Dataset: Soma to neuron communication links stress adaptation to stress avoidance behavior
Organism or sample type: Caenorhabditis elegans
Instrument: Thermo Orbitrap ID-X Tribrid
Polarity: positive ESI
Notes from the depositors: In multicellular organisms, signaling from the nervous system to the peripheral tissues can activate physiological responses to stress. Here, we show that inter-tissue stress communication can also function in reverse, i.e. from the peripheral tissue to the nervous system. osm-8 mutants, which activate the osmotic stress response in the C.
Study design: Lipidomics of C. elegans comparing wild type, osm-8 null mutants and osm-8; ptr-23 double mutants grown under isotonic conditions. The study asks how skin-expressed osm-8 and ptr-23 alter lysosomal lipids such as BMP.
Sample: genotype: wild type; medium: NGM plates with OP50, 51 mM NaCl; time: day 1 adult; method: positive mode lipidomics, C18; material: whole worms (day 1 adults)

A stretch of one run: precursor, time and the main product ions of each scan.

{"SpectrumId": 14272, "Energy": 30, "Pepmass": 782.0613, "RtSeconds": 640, "productMz": [86.0962, 170.0577, 184.0732, 612.5081], "rel_int": [35, 20, 1000, 44]}

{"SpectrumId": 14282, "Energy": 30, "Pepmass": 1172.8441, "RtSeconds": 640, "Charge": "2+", "productMz": [184.0736, 325.8345, 413.9713, 630.2625, 742.0796], "rel_int": [1000, 201, 219, 234, 270]}

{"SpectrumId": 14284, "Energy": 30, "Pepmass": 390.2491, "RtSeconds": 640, "productMz": [149.0231, 192.7950, 242.8232, 273.9431], "rel_int": [1000, 152, 122, 136]}

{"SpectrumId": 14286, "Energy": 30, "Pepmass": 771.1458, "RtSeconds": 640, "productMz": [86.0963, 184.0734, 185.0765], "rel_int": [29, 1000, 49]}

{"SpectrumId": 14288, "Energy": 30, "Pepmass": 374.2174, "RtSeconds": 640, "productMz": [68.8184, 74.1865, 82.1041, 88.1118, 220.6845, 255.5683, 361.7669], "rel_int": [705, 799, 812, 879, 1000, 861, 863]}

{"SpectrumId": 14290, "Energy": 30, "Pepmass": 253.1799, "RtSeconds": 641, "productMz": [57.6517, 62.9542, 90.4826, 111.6231, 112.0186, 133.1008, 133.5575], "rel_int": [793, 950, 1000, 793, 786, 950, 729]}

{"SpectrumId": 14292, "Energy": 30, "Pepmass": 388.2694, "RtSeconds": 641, "productMz": [83.9953, 88.1116, 120.0524, 164.9884, 236.2336, 317.0710], "rel_int": [795, 1000, 808, 714, 960, 915]}

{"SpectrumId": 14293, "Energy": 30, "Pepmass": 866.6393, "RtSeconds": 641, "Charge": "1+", "productMz": [142.8601, 157.5519, 184.0729, 472.2841], "rel_int": [95, 86, 1000, 97]}

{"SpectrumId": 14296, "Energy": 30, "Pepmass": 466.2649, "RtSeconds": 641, "productMz": [57.5919, 65.5214, 65.5977, 71.7879, 80.4763, 105.8805, 325.5927, 352.8286, 422.1292], "rel_int": [826, 890, 833, 708, 820, 858, 856, 1000, 866]}

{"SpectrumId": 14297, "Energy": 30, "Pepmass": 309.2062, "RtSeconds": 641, "productMz": [72.0184, 109.1008, 111.6480, 114.8491, 138.7751], "rel_int": [783, 1000, 783, 822, 743]}

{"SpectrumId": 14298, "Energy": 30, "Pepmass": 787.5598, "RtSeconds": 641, "productMz": [157.0254, 184.0735, 188.1633, 310.9774, 336.8250, 446.8612, 456.9789, 777.7192], "rel_int": [270, 1000, 299, 247, 356, 322, 356, 274]}

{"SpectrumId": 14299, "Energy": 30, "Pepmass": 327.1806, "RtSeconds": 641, "productMz": [74.9941, 80.2308, 272.3047, 294.8415], "rel_int": [1000, 959, 962, 981]}
